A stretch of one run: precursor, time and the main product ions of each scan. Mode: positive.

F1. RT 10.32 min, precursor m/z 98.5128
{"peakList": [[96.0100,100],[87.0050,61],[97.0111,13],[86.0065,8],[88.0029,6],[95.0134,5],[90.9495,3],[95.0332,3],[87.0747,2],[88.0234,2]]}

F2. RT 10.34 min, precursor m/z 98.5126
{"peakList": [[96.0097,100],[87.0050,70],[97.0099,14],[86.0066,11],[77.9985,9],[90.9480,4],[95.0134,3],[74.9991,2],[77.0031,2]]}

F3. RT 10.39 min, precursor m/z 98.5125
{"peakList": [[96.0098,100],[87.0044,90],[86.0053,12],[90.9461,6],[95.0128,6],[77.9989,4],[86.9816,2]]}

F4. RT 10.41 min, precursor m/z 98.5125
{"peakList": [[87.0046,100],[96.0098,92],[86.0071,21],[95.0137,13],[90.9467,7],[74.9534,6],[96.0565,4],[97.0080,4],[88.0251,3],[95.9875,3],[86.9715,2],[77.9982,2],[89.9388,2]]}

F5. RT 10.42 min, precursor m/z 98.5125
{"peakList": [[87.0041,100],[96.0101,97],[95.0117,14],[86.0074,9],[77.9993,9],[90.9470,9],[88.9519,8],[87.1079,4],[95.9892,4],[77.0192,4],[97.0090,3],[95.9506,3],[74.9554,3]]}

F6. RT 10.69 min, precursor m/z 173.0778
{"peakList": [[173.0766,100],[148.9779,45],[122.0204,33],[131.9328,33],[114.9672,30],[149.9604,25],[130.9653,24],[90.9038,20],[150.0206,20],[133.9729,17],[150.9738,17],[152.9653,13],[149.9418,12],[89.0587,12],[108.9876,9],[132.0019,9],[125.9660,7]]}

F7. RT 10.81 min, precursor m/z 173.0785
{"peakList": [[173.0780,100],[148.9791,69],[150.0155,33],[89.9402,28],[90.9036,27],[132.0016,24],[149.9381,23],[130.9700,23],[131.9315,20],[155.9739,12],[145.9921,12],[118.9452,11],[149.9634,11],[131.9722,11],[117.9402,11],[165.9725,11],[88.0140,10],[129.1009,10],[103.9420,8],[150.9443,7],[122.0166,6],[151.1591,5],[132.0674,4]]}

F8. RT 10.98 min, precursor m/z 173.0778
{"peakList": [[173.0770,100],[150.0145,46],[148.9803,38],[130.9660,27],[149.9405,25],[149.9598,20],[84.9601,18],[90.9039,17],[132.0017,14],[150.9390,14],[122.0174,13],[95.0553,12],[125.9571,11],[77.9624,11],[162.0065,10],[131.9212,9],[153.0483,9],[109.1026,9],[152.1834,9],[89.9399,8],[131.9747,8],[167.9734,8],[167.9527,5],[129.9953,5],[159.9710,5]]}

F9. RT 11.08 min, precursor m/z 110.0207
{"peakList": [[87.0056,100],[96.0104,56],[95.0138,20],[86.0061,10],[99.9468,6],[80.9933,5],[78.0001,2]]}

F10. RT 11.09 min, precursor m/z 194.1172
{"peakList": [[194.1161,100],[135.0417,45],[173.9812,11],[189.0036,10],[178.9863,10],[125.9653,9],[171.0113,9],[131.0683,9],[87.0437,8],[141.9723,8],[176.9368,8],[165.9556,8],[170.9061,7],[191.0686,7],[89.0625,6],[153.9138,6],[151.9800,6],[163.0258,5],[148.9832,3]]}

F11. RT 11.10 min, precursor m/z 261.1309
{"peakList": [[261.1295,100],[223.0236,18],[255.9819,13],[164.9720,13],[255.9189,13],[97.9694,11],[209.9158,11],[170.9360,9],[152.9311,9],[208.8843,8],[211.0022,6],[147.1842,4],[193.9823,4]]}

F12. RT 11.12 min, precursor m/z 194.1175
{"peakList": [[194.1201,100],[135.0431,89],[107.0498,21],[79.0573,18],[179.9577,10],[148.9861,9],[167.9577,9],[151.0993,8],[155.9833,8],[85.9446,7],[148.9681,6],[168.9237,5]]}

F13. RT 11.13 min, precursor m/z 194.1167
{"peakList": [[194.1195,100],[135.0426,52],[188.9259,16],[124.0843,15],[89.0617,10],[142.9766,9],[136.0468,8],[170.9493,8],[152.8990,8],[175.0312,8],[151.0994,8],[150.9420,6],[174.9793,6],[146.9706,6]]}

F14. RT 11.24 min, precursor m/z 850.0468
{"peakList": [[808.0030,100],[809.0074,25],[563.9744,18],[675.9789,17],[850.0504,12],[543.9884,10],[230.9260,9],[299.9224,9],[229.9550,8],[161.9873,8],[243.9441,8],[246.9177,8],[808.1426,8],[153.0013,7],[583.9797,7],[265.9626,7],[192.9198,6],[228.9052,6],[491.9996,6],[238.0752,6],[155.9800,6],[803.5962,6],[362.9283,6],[505.7659,6],[165.9399,5],[744.6123,5],[806.9222,5],[355.9617,5],[629.3827,5],[647.0204,5],[659.4616,5],[698.3453,5],[210.9218,5],[258.9655,5],[276.9701,5],[320.9191,5]]}

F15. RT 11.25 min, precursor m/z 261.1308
{"peakList": [[261.1287,100],[226.8778,18],[154.0535,16],[202.0260,16],[166.9918,14],[209.0714,14],[164.9833,13],[116.9648,12],[178.9293,11],[214.9325,9]]}

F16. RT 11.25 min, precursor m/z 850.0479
{"peakList": [[807.9979,100],[850.0484,21],[246.9217,12],[675.9821,10],[245.9384,10],[523.9577,8],[253.0024,7],[808.9991,7],[297.9363,7],[247.9304,6],[243.9420,6],[567.1539,6],[248.9198,6],[695.9794,6],[299.9214,5],[348.9747,5],[775.3031,5],[357.9466,5],[186.1001,5],[236.9593,5],[503.8925,5],[636.1290,5],[582.2896,5],[141.0321,4],[317.9375,4],[625.7038,4],[182.9691,4],[268.9236,4],[543.9598,4],[709.9044,4],[135.9793,4],[537.5233,4],[575.5909,4],[328.9746,4],[808.1143,4],[213.1525,4]]}

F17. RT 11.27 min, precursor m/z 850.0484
{"peakList": [[808.0019,100],[809.0139,18],[245.9362,15],[675.9804,15],[243.9433,10],[850.0541,9],[563.9785,8],[185.9510,8],[695.9873,8],[254.9656,8],[564.9722,7],[246.9221,6],[228.9091,6],[297.9452,6],[382.9575,6],[807.9214,6],[227.9372,6],[247.9378,5],[787.4951,5],[248.9168,5],[391.9373,5],[581.7768,5],[211.9466,5],[523.9553,5],[576.5222,5],[230.9265,4],[161.0996,4],[271.7857,4],[583.9898,4],[250.9185,4],[478.6626,4],[809.9938,4],[267.9160,4],[716.7140,4],[664.6281,4],[175.9905,4]]}

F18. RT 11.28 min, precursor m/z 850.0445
{"peakList": [[807.9949,100],[245.9397,23],[808.9975,16],[236.9628,15],[675.9840,14],[153.0023,10],[695.9996,10],[543.9651,9],[693.9948,9],[850.0416,9],[319.9322,8],[261.0577,7],[299.9286,6],[175.9855,6],[204.9982,6],[272.1267,6],[364.0013,6],[412.3375,6],[451.9447,6],[736.8410,6],[226.9981,6],[251.9128,6],[328.0945,6],[501.0065,6],[541.9695,6],[696.3648,6],[745.9427,6],[809.9755,6],[162.0975,5],[263.9554,5],[319.2962,5],[825.2083,5],[185.9489,5],[277.9489,5],[372.9901,5],[579.6668,5]]}

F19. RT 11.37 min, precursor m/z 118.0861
{"peakList": [[118.0855,100],[105.5222,17],[89.9630,6],[114.5247,5]]}

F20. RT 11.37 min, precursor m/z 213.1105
{"peakList": [[213.1121,100],[131.9311,27],[121.0340,20],[195.1204,18],[177.1076,16],[179.0067,16],[159.9832,15],[108.0727,14],[184.9076,14],[190.9997,13],[132.9678,11],[84.9620,9],[133.8966,5]]}

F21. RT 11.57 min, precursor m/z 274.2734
{"peakList": [[274.2722,100],[83.0857,17],[135.1204,17],[102.0958,17],[230.1363,16],[246.8663,15],[249.8625,15],[113.0979,13],[133.9289,13],[256.1788,12],[79.0559,12],[212.1991,12],[187.0087,8]]}

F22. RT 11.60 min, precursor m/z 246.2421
{"peakList": [[246.2411,100],[124.0867,14],[206.1502,10],[148.0891,7],[186.0864,7],[135.1164,6],[234.8948,6],[228.2223,6],[198.1891,5],[217.0974,5],[202.2214,3]]}

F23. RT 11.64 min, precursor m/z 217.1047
{"peakList": [[217.1048,100],[120.0794,13],[169.1792,12],[100.0831,12]]}

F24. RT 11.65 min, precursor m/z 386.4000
{"peakList": [[386.3979,100],[368.3847,73],[109.1042,23],[95.0855,21],[350.3742,19],[338.3789,18],[369.3951,16],[277.2862,14],[208.2224,13],[384.2355,13],[108.0469,12],[128.0697,11],[131.0840,10],[158.0848,10],[99.1176,9],[129.0532,9],[324.3543,8],[83.0477,8],[207.2173,8],[384.2938,8],[363.2857,8],[147.0365,7],[147.1162,7],[151.1475,7],[350.2720,7],[131.0567,7],[369.3143,7],[128.1447,6],[296.1349,6],[296.1889,6],[355.7645,6],[384.7731,6],[127.0192,6],[282.2038,6],[323.3122,5],[349.8958,5]]}

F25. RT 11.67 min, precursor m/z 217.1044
{"peakList": [[217.1030,100],[156.9745,11]]}

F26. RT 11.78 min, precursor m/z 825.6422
{"peakList": [[825.6419,100],[283.2631,10],[284.2687,5],[821.6944,4],[123.1152,2],[173.1308,2],[137.1319,1],[107.0878,1],[811.9772,1],[461.4179,1],[804.2314,1],[543.9164,1],[122.1127,1],[569.3939,1],[233.0940,1],[822.0195,1],[149.1013,1],[774.2818,1],[117.0946,1],[266.2835,1],[767.4344,1],[195.1110,1],[282.2745,1],[395.2044,1],[823.6351,1],[216.0707,1],[233.8736,1],[431.4292,1],[539.0714,1],[231.1383,1],[250.9243,1],[309.2755,1],[451.3585,1],[696.6549,1],[810.4528,1],[822.3335,1]]}

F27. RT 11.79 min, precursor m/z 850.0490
{"peakList": [[808.0013,100],[809.0234,14],[245.9383,13],[850.0492,11],[675.9786,9],[246.9190,8],[175.9901,6],[247.9387,6],[563.9713,5],[695.9814,5],[149.9496,5],[431.9521,4],[228.9114,4],[655.9755,4],[283.2644,4],[215.9700,4],[299.9264,3],[299.2601,3],[319.9394,3],[311.2968,3],[248.9223,3],[665.2130,3],[105.0667,3],[183.9491,3],[207.1434,3],[281.1416,3],[543.9533,3],[133.0806,3],[243.9368,3],[234.9631,2],[840.0478,2],[449.3113,2],[524.5100,2],[657.4738,2],[173.9937,2],[89.0592,2]]}

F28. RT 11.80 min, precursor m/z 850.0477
{"peakList": [[808.0018,100],[850.0514,15],[809.0039,15],[675.9762,9],[245.9354,6],[655.9739,4],[228.9116,4],[248.9151,4],[212.9128,4],[184.0730,4],[309.2847,3],[183.9505,3],[451.9510,3],[313.2779,3],[317.9361,3],[229.9225,3],[583.9696,3],[246.9171,3],[450.6921,3],[563.9651,3],[695.9742,3],[232.9265,3],[809.9895,3],[299.2540,3],[676.9901,3],[119.0835,2],[299.9236,2],[339.3070,2],[151.0143,2],[264.1193,2],[846.6871,2],[543.9835,2],[312.3347,2],[539.4160,2],[243.9349,2],[175.0959,2]]}

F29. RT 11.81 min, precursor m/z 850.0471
{"peakList": [[807.9997,100],[809.0053,14],[675.9822,10],[850.0467,8],[243.9430,6],[245.9363,5],[248.9180,4],[319.9331,4],[809.9941,4],[234.9673,4],[424.3072,3],[283.2538,3],[247.9285,3],[358.9400,3],[359.9440,3],[175.9846,3],[309.2948,3],[310.2821,3],[694.0011,3],[311.2932,2],[216.0208,2],[464.3436,2],[246.9188,2],[271.2463,2],[312.2955,2],[326.2968,2],[210.9193,2],[807.7178,2],[808.3522,2]]}

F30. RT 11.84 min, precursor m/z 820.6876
{"peakList": [[283.2639,100],[820.6906,28],[284.2667,19],[255.2309,3],[311.2894,3],[256.2303,2]]}

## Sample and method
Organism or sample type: Homo sapiens
Acquired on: maXis
Sample: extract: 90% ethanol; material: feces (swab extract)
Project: AMG 500 09202016
Repository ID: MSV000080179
